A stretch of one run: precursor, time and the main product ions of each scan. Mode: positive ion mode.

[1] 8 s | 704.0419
80.9493 5
84.0801 7
582.0104 7
602.0181 18
622.0246 11
644.0133 100
645.0076 9
685.9813 8

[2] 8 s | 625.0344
331.9556 1
393.9728 2
413.9787 2
415.9755 2
455.9895 2
475.9941 3
477.9903 4
540.0063 12
541.0078 2
558.0171 4
622.0287 100
623.0316 20

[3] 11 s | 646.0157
90.9755 21
106.9522 9
158.9646 33
191.0799 11
200.0428 6
204.9578 6
216.9256 12
220.9355 43
226.9523 47
236.9075 9
242.9272 18
246.9454 6
272.9464 17
274.9424 6
278.8924 8
288.9226 69
300.9178 8
304.8965 47
350.8901 11
376.8958 6
418.8826 6
644.0096 100

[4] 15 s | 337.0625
132.0034 52
138.0527 16
146.0193 40
160.0361 9
164.0288 8
175.0461 23
178.0107 14
189.0602 6
190.0102 5
203.0771 30
204.0253 74
205.0276 6
217.0567 12
221.0517 13
233.0519 17
235.0670 9
247.0663 8
261.0474 11
279.0569 64
280.0613 7
293.0695 5
337.0618 100

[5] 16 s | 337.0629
132.0041 53
138.0517 11
146.0203 51
160.0354 6
164.0339 11
175.0463 23
178.0101 25
189.0618 13
203.0788 32
204.0251 77
205.0272 6
217.0570 8
221.0531 15
221.0861 10
231.0550 7
233.0527 22
235.0674 7
261.0469 9
279.0587 92
280.0610 6
317.0582 6
337.0616 100

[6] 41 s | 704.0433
84.0789 6
602.0286 7
622.0263 7
644.0114 100
645.0195 11
685.9596 4

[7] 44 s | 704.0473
602.0279 12
644.0089 100
645.0179 18
685.9840 7

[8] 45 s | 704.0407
84.0816 5
582.0187 5
602.0198 8
622.0347 9
644.0109 100
645.0116 17
646.0065 8

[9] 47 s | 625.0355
331.9570 1
351.9612 1
393.9726 3
413.9776 2
415.9733 2
455.9886 2
475.9947 2
477.9902 5
540.0067 11
541.0085 2
558.0173 4
622.0288 100
623.0317 19

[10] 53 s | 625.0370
331.9566 1
393.9714 2
413.9783 1
415.9737 1
455.9892 2
475.9944 3
477.9890 4
540.0066 11
541.0088 2
558.0167 4
622.0287 100
623.0320 19

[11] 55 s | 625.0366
331.9553 1
393.9723 3
413.9779 2
415.9744 2
455.9883 2
475.9953 2
477.9898 4
540.0079 11
541.0082 2
558.0167 4
622.0292 100
623.0319 19

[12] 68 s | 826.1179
146.0595 4
188.0724 30
189.0746 4
203.0566 1
204.0663 1
205.0975 17
206.0972 2
540.0052 1
622.0294 100
623.0324 14
624.0212 2
644.0023 2

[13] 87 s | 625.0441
331.9547 2
351.9622 1
393.9713 3
413.9786 2
415.9734 2
455.9878 2
475.9962 3
477.9906 5
540.0069 12
541.0103 2
558.0181 4
622.0290 100
623.0319 19

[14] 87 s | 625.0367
331.9550 2
351.9609 1
393.9720 3
413.9778 2
415.9738 2
455.9893 3
475.9946 3
477.9901 5
540.0063 13
541.0109 2
558.0179 4
622.0289 100
623.0319 19

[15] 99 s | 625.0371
331.9554 2
351.9605 1
393.9727 3
413.9778 2
415.9733 2
455.9883 3
475.9949 3
477.9901 5
540.0067 13
541.0092 2
558.0179 5
622.0289 100
623.0309 19

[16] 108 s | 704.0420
526.8318 5
602.0158 9
622.0302 8
644.0104 100
645.0173 11

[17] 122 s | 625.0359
331.9551 1
393.9720 3
413.9785 2
415.9735 2
455.9885 2
475.9948 2
477.9900 5
540.0064 11
541.0074 2
558.0169 4
622.0284 100
623.0311 19

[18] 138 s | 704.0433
602.0187 18
644.0097 100
645.0173 12
646.0266 5
685.9839 9

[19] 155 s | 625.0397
331.9555 1
351.9597 1
393.9714 2
413.9784 2
415.9749 2
455.9893 2
475.9936 3
477.9898 5
540.0069 13
541.0093 2
558.0170 4
622.0284 100
623.0309 19

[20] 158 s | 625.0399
331.9561 1
351.9614 1
393.9715 3
413.9779 2
415.9732 2
455.9879 2
475.9940 3
477.9903 5
540.0061 12
541.0090 2
558.0157 4
622.0289 100
623.0318 19

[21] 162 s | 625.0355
331.9559 1
393.9718 2
413.9777 1
415.9745 2
455.9889 2
475.9954 2
477.9900 4
540.0062 12
541.0085 2
558.0181 4
622.0284 100
623.0310 19

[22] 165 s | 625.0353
331.9566 1
393.9720 3
413.9773 2
415.9738 2
455.9888 2
475.9940 3
477.9907 5
540.0070 12
541.0105 2
558.0160 4
622.0287 100
623.0313 19

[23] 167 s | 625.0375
331.9556 2
393.9724 3
413.9764 2
415.9722 2
455.9879 2
475.9945 3
477.9898 5
540.0057 13
541.0071 2
558.0174 4
622.0282 100
623.0312 20

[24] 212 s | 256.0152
131.0025 2
137.0232 2
151.0195 4
152.0147 3
156.9623 3
158.9762 7
165.0218 5
166.0277 9
167.0203 2
168.0294 2
171.9727 5
173.9680 4
173.9883 5
186.9234 3
186.9859 6
188.9794 5
210.9834 13
211.9854 2
212.9829 10
220.0370 3
229.0009 4
256.0166 100

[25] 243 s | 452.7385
70.0658 51
112.0876 24
120.0806 41
126.0570 9
155.0793 8
157.1042 26
167.1174 11
192.1151 15
194.1324 11
195.1141 19
209.1412 28
237.1364 22
252.1322 9
254.1627 19
263.1389 100
264.1443 28
274.1582 23
361.1889 29
371.2084 19
380.2423 15
408.2343 37
440.2231 12

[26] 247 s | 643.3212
86.0966 10
101.0716 5
110.0715 13
167.0959 6
173.0921 10
173.1295 100
174.1317 7
175.1190 5
185.1303 4
201.0881 7
201.1239 37
202.1276 5
215.1435 4
223.1566 6
252.1109 11
272.1650 7
305.1648 5
322.1914 10
401.1954 5
451.2417 4
580.2717 9
602.0267 5

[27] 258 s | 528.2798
86.0971 100
110.0722 50
130.0641 16
132.1022 60
159.0905 18
166.0609 70
173.1290 22
178.1344 17
201.1273 10
223.1566 22
234.1247 47
235.1270 11
245.1863 13
251.1516 95
252.1549 15
288.1336 11
296.1548 18
316.1302 24
324.1471 32
325.1487 9
403.1577 9
437.2336 38

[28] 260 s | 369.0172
111.0431 3
121.0409 4
121.1015 4
148.0515 58
148.0876 8
176.0823 100
313.9406 4
331.9548 4

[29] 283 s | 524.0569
85.0277 13
113.0232 29
141.0192 11
201.0598 11
216.0224 10
217.0301 12
236.0283 73
237.0279 11
238.0263 24
242.0164 9
244.0177 23
256.0359 16
262.0283 13
264.0231 100
265.0250 11
266.0203 79
267.0242 9
268.0171 19
284.0305 41
285.0330 9
286.0255 74
288.0201 31

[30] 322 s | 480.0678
304.0361 100
305.0390 15
306.0332 38
307.0356 3

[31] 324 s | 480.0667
151.0742 2
248.0120 2
294.1482 2
304.0361 100
305.0380 21
306.0320 38
307.0352 8

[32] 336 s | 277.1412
121.1006 4
171.0403 5
173.0517 16
201.0480 100
202.0505 8
219.0572 54
220.0637 12

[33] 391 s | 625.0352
393.9720 2
413.9781 2
415.9747 2
455.9891 2
475.9942 3
477.9909 4
540.0063 12
541.0106 2
558.0187 4
622.0287 100
623.0322 20

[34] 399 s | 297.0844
73.0459 14
131.0864 6
192.9855 6
207.0340 8
225.0478 23
226.0442 6
248.9883 15
249.9870 6
265.0226 51
266.0231 15
267.0021 57
268.0006 18
269.0006 19
281.0524 73
282.0504 10
283.0314 100
284.0313 21
285.0337 17

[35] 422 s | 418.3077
90.0561 14
132.0778 100
133.0791 10
418.3078 12

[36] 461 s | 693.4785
693.4751 100

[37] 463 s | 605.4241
90.0663 1
342.3061 2
437.2360 1
605.4236 100

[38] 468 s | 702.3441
135.0668 7
140.0193 11
156.0122 27
175.1471 6
201.1624 6
238.0967 7
254.0590 100
255.0618 20
267.2135 8
281.1895 6
296.0689 11
318.0505 14
341.3024 6
344.0736 15
700.3232 64

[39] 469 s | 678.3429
99.0564 4
108.0442 5
135.0693 4
140.0161 12
156.0125 23
188.0808 5
216.0493 5
238.0993 11
248.0365 9
253.0998 6
254.0605 100
255.0652 12
256.0576 9
261.2218 5
278.0621 6
282.0432 4
296.0746 5
320.0793 7
344.0726 20
354.2786 4
516.3288 5
622.0249 5

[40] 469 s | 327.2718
77.0052 6
157.1017 5
184.2079 14
186.2221 100
187.2229 16

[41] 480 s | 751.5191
491.3732 4
493.3913 3
494.4106 2
751.5181 100

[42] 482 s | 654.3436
81.0699 5
108.0439 10
127.0407 5
133.0865 8
134.0599 7
135.0686 9
136.0749 5
140.0159 7
156.0127 20
237.2251 5
238.0993 6
239.2380 6
248.0384 7
253.0967 9
254.0595 100
255.0629 11
256.0583 8
296.0670 4
344.0717 21
362.0878 5
459.2795 4
574.3015 12

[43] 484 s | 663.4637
663.4650 100

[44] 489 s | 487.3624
487.3598 100

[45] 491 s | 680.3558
99.0561 5
106.0658 4
135.0715 9
140.0175 18
156.0109 16
182.0271 9
216.0500 12
232.0457 5
238.0951 5
254.0604 100
255.0676 7
256.0612 5
259.2078 5
263.2354 8
280.1078 5
296.0761 5
344.0688 22
362.0787 7
519.3542 5
622.0329 13
678.3360 5

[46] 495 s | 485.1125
225.0395 4
485.1124 100

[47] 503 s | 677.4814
254.0625 2
320.0694 3
353.2745 2
675.4329 2
677.4821 100

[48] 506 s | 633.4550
301.1339 2
305.2477 5
353.2639 2
519.2554 2
633.4532 100

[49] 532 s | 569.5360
61.0118 3
80.9481 5
99.0622 3
117.0724 5
137.0561 4
185.1327 4
207.0979 3
314.2983 3
317.2456 7
513.2842 3
535.3442 6
551.5314 11
552.5207 5
553.5110 4
569.5329 100

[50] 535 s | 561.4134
209.0785 3
559.1313 100
559.4274 4
561.4134 46

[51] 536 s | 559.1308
91.0568 2
208.0421 1
223.0639 4
224.0639 3
225.0593 7
226.0414 2
227.0507 5
281.1733 2
283.0552 3
285.0060 2
286.0157 1
287.0091 5
299.0675 2
300.0593 1
301.0606 6
355.0672 2
356.0714 3
357.0684 11
359.0649 2
559.1326 100

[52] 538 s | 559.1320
82.9438 3
223.0654 4
225.0475 7
227.0373 3
281.1733 3
287.0105 3
299.0621 3
300.0672 4
301.0647 7
357.0681 4
358.0709 3
559.1295 100

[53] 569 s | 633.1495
223.0648 5
224.0634 2
225.0624 2
227.0391 2
266.9987 2
269.0008 2
285.0108 3
287.0088 3
299.0644 4
300.0626 3
301.0591 6
355.0689 7
356.0717 4
357.0672 9
358.0691 4
359.0287 2
360.0318 2
361.0243 3
371.1030 3
372.1023 2
373.1039 4
633.1500 100

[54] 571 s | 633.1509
73.0473 2
167.0577 2
223.0636 7
224.0654 4
225.0586 6
227.0416 2
283.0482 2
285.0082 4
286.0137 3
287.0054 3
299.0640 6
300.0661 3
301.0602 4
355.0728 8
356.0743 5
357.0695 12
358.0728 4
359.0276 2
361.0309 2
373.0966 3
431.0853 2
633.1499 100

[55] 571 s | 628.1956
167.0570 8
223.0646 47
224.0644 9
225.0444 21
267.0018 9
281.0511 11
285.0114 37
286.0105 8
287.0119 6
297.0835 9
299.0634 45
300.0611 9
301.0593 7
341.0185 6
355.0709 100
356.0719 32
357.0683 21
359.0301 22
360.0299 7
371.1026 23
373.0985 6
429.0882 9

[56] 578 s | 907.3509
342.7770 1
886.3633 1
907.3492 100

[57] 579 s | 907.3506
907.2540 5
907.3497 100

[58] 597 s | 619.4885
269.9389 4
289.9440 5
290.9281 4
291.9402 4
311.9485 4
331.9550 11
351.9602 8
353.9558 5
373.9676 4
393.9715 18
395.9665 4
413.9766 13
415.9724 10
455.9888 15
457.9840 6
475.9946 20
477.9908 36
478.9840 3
540.0066 100
541.0081 8
558.0181 29
619.4942 3

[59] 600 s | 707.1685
167.0565 3
223.0653 8
225.0474 2
282.0554 2
283.0503 2
285.0121 4
287.0100 4
299.0648 6
300.0640 3
301.0614 5
343.0179 2
355.0714 8
356.0714 9
357.0691 11
358.0689 3
359.0248 3
359.0639 2
360.0266 2
361.0276 5
373.1004 3
431.0873 3
707.1682 100

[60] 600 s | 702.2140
149.0456 8
167.0554 8
223.0643 44
224.0654 10
225.0450 17
267.0014 11
281.0519 15
285.0115 28
297.0843 8
299.0632 47
300.0644 11
341.0201 11
355.0711 100
356.0700 30
357.0689 20
359.0280 37
360.0303 12
361.0250 9
371.1014 23
373.0999 9
429.0885 18
430.0870 8

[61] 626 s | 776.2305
149.0456 9
167.0580 7
223.0655 29
225.0452 8
281.0523 17
285.0106 16
297.0819 14
299.0627 41
300.0626 11
341.0192 11
355.0709 100
356.0714 28
357.0691 17
359.0299 39
360.0323 8
361.0291 8
371.1018 35
372.1014 11
415.0378 8
429.0905 28
430.0888 10
445.1229 9

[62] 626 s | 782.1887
223.0622 5
225.0476 3
285.0128 3
286.0131 3
287.0062 4
299.0637 6
300.0590 3
301.0637 5
302.0582 3
343.0187 3
355.0718 9
356.0717 7
357.0699 13
358.0677 5
359.0717 4
360.0313 5
361.0260 3
373.1041 5
417.0345 3
431.0872 3
432.0849 3
782.1885 100

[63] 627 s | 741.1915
73.0470 7
147.0671 16
149.0462 33
167.0566 28
221.0882 15
225.0436 16
239.0968 31
240.0955 9
281.0522 25
282.0549 11
299.0637 100
300.0630 19
301.0560 17
341.0173 14
344.9774 11
355.0703 20
359.0314 47
360.0305 13
361.0304 9
415.0380 24
429.0833 8
503.1081 9

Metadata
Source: Homo sapiens
Acquired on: maXis
Material: blood plasma
Extract: ethanol-water (9:1)
Clinical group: AIDS
Method: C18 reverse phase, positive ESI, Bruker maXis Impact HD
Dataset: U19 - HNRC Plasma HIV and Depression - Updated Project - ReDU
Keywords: HNRC, Plasma, HIV, Depression
Repository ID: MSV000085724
